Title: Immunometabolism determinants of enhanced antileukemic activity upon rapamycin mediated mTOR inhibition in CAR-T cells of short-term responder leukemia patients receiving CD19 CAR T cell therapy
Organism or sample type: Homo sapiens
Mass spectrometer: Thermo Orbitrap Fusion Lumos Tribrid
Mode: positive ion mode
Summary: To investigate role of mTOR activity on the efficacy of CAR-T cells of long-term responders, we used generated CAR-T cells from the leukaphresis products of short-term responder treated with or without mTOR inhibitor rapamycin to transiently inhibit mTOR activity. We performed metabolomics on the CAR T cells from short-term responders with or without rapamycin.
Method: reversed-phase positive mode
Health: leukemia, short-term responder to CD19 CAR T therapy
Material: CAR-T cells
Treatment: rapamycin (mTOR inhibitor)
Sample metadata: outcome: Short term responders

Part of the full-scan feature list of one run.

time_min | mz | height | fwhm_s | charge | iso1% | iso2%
1.22 | 543.803 | 3.1e5 | 3 | - | - | -
1.22 | 482.198 | 3.1e5 | 3 | - | - | -
1.22 | 127.039 | 3.1e5 | 16 | - | - | -
1.22 | 360.884 | 2.9e5 | 3 | - | - | -
1.22 | 357.055 | 2.9e5 | 3 | - | - | -
1.23 | 335.074 | 1.0e6 | 5 | - | - | -
1.23 | 218.943 | 9.2e5 | 3 | 1 | 20 | -
1.23 | 195.003 | 7.7e5 | 10 | - | - | -
1.23 | 261.037 | 7.3e5 | 5 | - | - | -
1.23 | 436.879 | 4.9e5 | 3 | - | - | -
1.23 | 382.865 | 4.7e5 | 11 | - | - | -
1.23 | 534.855 | 3.0e5 | 3 | - | - | -
1.23 | 256.899 | 2.8e5 | 3 | - | - | -
1.24 | 100.988 | 5.3e5 | 5 | - | - | -
1.25 | 173.021 | 1.5e6 | 8 | - | - | -
1.25 | 137.132 | 6.7e5 | 12 | - | - | -
1.25 | 347.094 | 5.0e5 | 5 | - | - | -
1.25 | 294.119 | 4.1e5 | 6 | - | - | -
1.25 | 144.982 | 2.9e5 | 4 | - | - | -
1.28 | 427.095 | 4.4e5 | 5 | 1 | 20 | 17
1.29 | 117.074 | 1.5e6 | 4 | 1 | 8 | -
1.30 | 123.080 | 5.8e5 | 21 | - | - | -
1.30 | 139.075 | 3.4e5 | 16 | - | - | -
1.30 | 113.000 | 2.8e5 | 9 | - | - | -
1.31 | 137.132 | 7.1e5 | 2 | - | - | -
1.33 | 112.051 | 3.8e5 | 6 | - | - | -
1.33 | 252.144 | 3.3e5 | 16 | - | - | -
1.34 | 346.041 | 9.4e5 | 6 | 1 | 11 | -
1.34 | 120.966 | 4.3e5 | 9 | - | - | -
1.35 | 134.118 | 7.9e5 | 4 | 1 | 6 | -
1.35 | 360.150 | 4.8e5 | 5 | 1 | 15 | -
1.35 | 134.027 | 3.1e5 | 4 | - | - | -
1.36 | 137.132 | 7.0e5 | 3 | - | - | -
1.36 | 116.966 | 4.2e5 | 6 | - | - | -
1.37 | 247.058 | 7.4e5 | 9 | - | - | -
1.37 | 269.040 | 2.9e5 | 8 | - | - | -
1.38 | 225.043 | 4.6e5 | 35 | - | - | -
1.38 | 227.219 | 3.9e5 | 39 | - | - | -
1.38 | 128.019 | 3.7e5 | 4 | - | - | -
1.39 | 118.943 | 7.4e5 | 3 | - | - | -
1.39 | 131.930 | 5.1e5 | 14 | - | - | -
1.40 | 135.945 | 1.2e6 | 4 | - | - | -
1.40 | 113.964 | 1.0e6 | 4 | - | - | -
1.40 | 175.119 | 3.9e5 | 26 | - | - | -
1.40 | 229.907 | 2.9e5 | 14 | - | - | -
1.40 | 139.075 | 2.9e5 | 4 | - | - | -
1.42 | 162.076 | 3.8e5 | 5 | - | - | -
1.43 | 193.930 | 7.4e5 | 11 | - | - | -
1.43 | 128.019 | 6.3e5 | 3 | - | - | -
1.43 | 215.912 | 5.2e5 | 10 | - | - | -
1.43 | 274.092 | 3.9e5 | 6 | 1 | 16 | -
1.43 | 291.907 | 3.1e5 | 7 | - | - | -
1.44 | 238.928 | 6.8e5 | 10 | - | - | -
1.44 | 123.080 | 5.2e5 | 3 | - | - | -
1.44 | 219.098 | 3.8e5 | 5 | - | - | -
1.44 | 136.062 | 3.3e5 | 8 | - | - | -
1.44 | 184.970 | 3.0e5 | 11 | - | - | -
1.45 | 113.964 | 1.6e6 | 4 | - | - | -
1.45 | 141.066 | 6.3e5 | 4 | - | - | -
1.45 | 154.942 | 3.1e5 | 11 | - | - | -
1.46 | 128.019 | 7.7e5 | 11 | - | - | -
1.46 | 128.951 | 7.2e5 | 6 | - | - | -
1.46 | 172.952 | 3.8e5 | 11 | - | - | -
1.47 | 110.009 | 5.0e5 | 9 | - | - | -
1.47 | 152.057 | 5.0e5 | 4 | - | - | -
1.47 | 242.562 | 4.5e5 | 5 | - | - | -
1.48 | 260.113 | 1.2e6 | 6 | 1 | 12 | -
1.48 | 107.950 | 4.2e5 | 8 | - | - | -
1.49 | 163.940 | 1.5e6 | 19 | - | - | -
1.49 | 118.943 | 1.3e6 | 7 | - | - | -
1.49 | 146.092 | 7.8e5 | 4 | - | - | -
1.49 | 152.047 | 6.3e5 | 18 | - | - | -
1.49 | 102.970 | 4.6e5 | 15 | - | - | -
1.49 | 136.953 | 3.9e5 | 20 | - | - | -
1.49 | 157.011 | 3.2e5 | 4 | - | - | -
1.49 | 172.977 | 2.8e5 | 10 | - | - | -
1.50 | 113.964 | 1.6e6 | 6 | 1 | 4 | -
1.50 | 116.966 | 1.4e6 | 9 | - | - | -
1.50 | 128.951 | 8.1e5 | 11 | - | - | -
1.50 | 125.986 | 7.6e5 | 9 | - | - | -
1.50 | 123.080 | 4.9e5 | 10 | - | - | -
1.50 | 139.050 | 4.4e5 | 2 | - | - | -
1.50 | 156.966 | 3.8e5 | 10 | - | - | -
1.50 | 236.939 | 3.1e5 | 18 | - | - | -
1.51 | 277.103 | 6.0e5 | 4 | - | - | -
1.51 | 139.075 | 3.4e5 | 90 | - | - | -
1.51 | 160.133 | 3.3e5 | 5 | - | - | -
1.53 | 245.230 | 1.1e6 | 37 | - | - | -
1.53 | 191.049 | 7.0e5 | 4 | - | - | -
1.55 | 387.189 | 3.5e5 | 4 | - | - | -
1.55 | 305.185 | 3.5e5 | 5 | - | - | -
1.55 | 271.059 | 3.4e5 | 6 | - | - | -
1.56 | 251.266 | 7.5e5 | 4 | - | - | -
1.56 | 429.306 | 7.5e5 | 3 | 1 | 43 | -
1.56 | 226.061 | 4.5e5 | 6 | - | - | -
1.56 | 121.040 | 4.4e5 | 4 | - | - | -
1.56 | 438.322 | 4.1e5 | 3 | - | - | -
1.56 | 210.089 | 3.6e5 | 6 | - | - | -
1.56 | 243.064 | 3.5e5 | 6 | - | - | -
1.56 | 403.162 | 3.1e5 | 4 | - | - | -
1.56 | 273.248 | 3.0e5 | 3 | - | - | -
1.57 | 414.342 | 6.1e5 | 4 | - | - | -
1.58 | 170.100 | 4.6e5 | 5 | - | - | -
1.58 | 402.154 | 3.2e5 | 5 | - | - | -
1.60 | 130.050 | 7.6e5 | 5 | - | - | -
1.60 | 145.050 | 3.9e5 | 10 | - | - | -
1.60 | 560.079 | 2.8e5 | 6 | - | - | -
1.61 | 118.943 | 1.3e6 | 4 | - | - | -
1.61 | 450.172 | 8.8e5 | 4 | - | - | -
1.61 | 116.071 | 4.8e5 | 5 | - | - | -
1.62 | 113.964 | 1.4e6 | 3 | - | - | -
1.62 | 347.025 | 1.2e6 | 5 | 1 | 30 | -
1.62 | 143.959 | 3.8e5 | 22 | - | - | -
1.62 | 649.079 | 3.6e5 | 3 | - | - | -
1.62 | 392.034 | 3.3e5 | 5 | - | - | -
1.62 | 164.948 | 2.9e5 | 7 | - | - | -
1.63 | 214.026 | 6.8e5 | 4 | - | - | -
1.63 | 327.008 | 6.2e5 | 561 | - | - | -
1.63 | 144.961 | 4.4e5 | 16 | - | - | -
1.63 | 423.960 | 3.2e5 | 4 | - | - | -
1.63 | 189.073 | 3.0e5 | 4 | - | - | -
1.64 | 374.526 | 1.8e6 | 3 | 2 | 39 | -
1.64 | 446.987 | 1.7e6 | 4 | 1 | 20 | -
1.64 | 672.106 | 1.1e6 | 4 | 1 | 28 | -
1.64 | 223.031 | 8.2e5 | 4 | - | - | -
1.64 | 717.114 | 8.1e5 | 4 | 1 | 27 | -
1.64 | 169.086 | 7.2e5 | 241 | - | - | -
1.64 | 1019.168 | 5.6e5 | 4 | 1 | 51 | -
1.64 | 141.091 | 4.3e5 | 212 | - | - | -
1.64 | 749.051 | 4.3e5 | 4 | - | - | -
1.64 | 694.087 | 3.7e5 | 4 | - | - | -
1.64 | 149.621 | 3.2e5 | 4 | - | - | -
1.64 | 726.024 | 3.2e5 | 3 | - | - | -
1.64 | 437.966 | 3.0e5 | 5 | - | - | -
1.64 | 733.080 | 2.9e5 | 5 | - | - | -
1.64 | 363.012 | 2.9e5 | 2 | 2 | 68 | -
1.65 | 1042.195 | 1.0e6 | 4 | 1 | 54 | -
1.65 | 222.012 | 9.9e5 | 4 | - | - | -
1.65 | 370.029 | 9.9e5 | 4 | 2 | 36 | -
1.65 | 428.008 | 7.1e5 | 5 | 1 | 18 | -
1.65 | 367.044 | 6.2e5 | 4 | - | - | -
1.65 | 401.990 | 5.8e5 | 6 | - | - | -
1.65 | 214.508 | 5.4e5 | 5 | - | - | -
1.65 | 211.523 | 5.2e5 | 4 | - | - | -
1.65 | 200.972 | 4.9e5 | 22 | - | - | -
1.65 | 499.966 | 4.8e5 | 5 | - | - | -
1.65 | 215.042 | 4.7e5 | 4 | - | - | -
1.65 | 225.061 | 4.7e5 | 40 | - | - | -
1.65 | 375.095 | 4.2e5 | 34 | - | - | -
1.65 | 748.045 | 3.7e5 | 4 | - | - | -
1.65 | 436.959 | 3.6e5 | 6 | - | - | -
1.65 | 586.169 | 3.5e5 | 4 | - | - | -
1.65 | 129.127 | 3.4e5 | 184 | - | - | -
1.65 | 543.560 | 2.8e5 | 2 | - | - | -
1.66 | 118.943 | 1.5e6 | 3 | - | - | -
1.66 | 123.055 | 5.4e5 | 2 | - | - | -
1.66 | 498.958 | 5.1e5 | 6 | - | - | -
1.66 | 144.961 | 4.5e5 | 3 | - | - | -
1.66 | 285.010 | 3.3e5 | 2 | - | - | -
1.67 | 116.966 | 1.4e6 | 10 | - | - | -
1.67 | 174.149 | 7.4e5 | 4 | - | - | -
1.67 | 224.063 | 5.7e5 | 38 | - | - | -
1.67 | 107.950 | 4.0e5 | 11 | - | - | -
1.67 | 146.938 | 3.0e5 | 9 | - | - | -
1.67 | 208.148 | 2.9e5 | 4 | - | - | -
1.67 | 139.112 | 2.9e5 | 305 | - | - | -
1.68 | 664.116 | 1.5e6 | 4 | 1 | 27 | -
1.68 | 287.183 | 9.6e5 | 4 | - | - | -
1.68 | 491.013 | 5.2e5 | 3 | - | - | -
1.68 | 269.173 | 5.0e5 | 4 | - | - | -
1.68 | 242.184 | 5.0e5 | 4 | - | - | -
1.68 | 655.153 | 4.4e5 | 3 | - | - | -
1.68 | 280.139 | 4.3e5 | 4 | - | - | -
1.68 | 542.068 | 3.0e5 | 4 | - | - | -
1.68 | 338.102 | 2.8e5 | 4 | - | - | -
1.70 | 224.173 | 1.3e6 | 4 | - | - | -
1.70 | 252.168 | 1.3e6 | 4 | 1 | 15 | -
1.70 | 170.081 | 1.2e6 | 4 | 1 | 13 | -
1.70 | 711.127 | 9.4e5 | 4 | - | - | -
1.70 | 247.140 | 6.2e5 | 4 | - | - | -
1.70 | 189.956 | 5.7e5 | 4 | - | - | -
1.70 | 207.966 | 5.4e5 | 4 | - | - | -
1.70 | 233.059 | 5.1e5 | 4 | - | - | -
1.70 | 290.081 | 5.0e5 | 5 | - | - | -
1.70 | 190.964 | 5.0e5 | 4 | - | - | -
1.70 | 262.129 | 3.7e5 | 4 | - | - | -
1.70 | 161.961 | 3.4e5 | 4 | - | - | -
1.70 | 169.035 | 3.4e5 | 4 | - | - | -
1.70 | 158.045 | 3.2e5 | 4 | - | - | -
1.70 | 212.059 | 3.1e5 | 4 | - | - | -
1.70 | 152.071 | 2.9e5 | 5 | - | - | -
1.71 | 330.073 | 1.7e6 | 5 | 1 | 12 | -
1.71 | 233.982 | 1.6e6 | 3 | - | - | -
1.71 | 176.055 | 8.9e5 | 4 | - | - | -
1.71 | 163.123 | 7.9e5 | 5 | 1 | 13 | -
1.71 | 174.991 | 7.7e5 | 4 | - | - | -
1.71 | 310.171 | 6.7e5 | 4 | - | - | -
1.71 | 230.983 | 6.3e5 | 4 | - | - | -
1.71 | 315.019 | 6.1e5 | 3 | - | - | -
1.71 | 158.118 | 5.7e5 | 4 | - | - | -
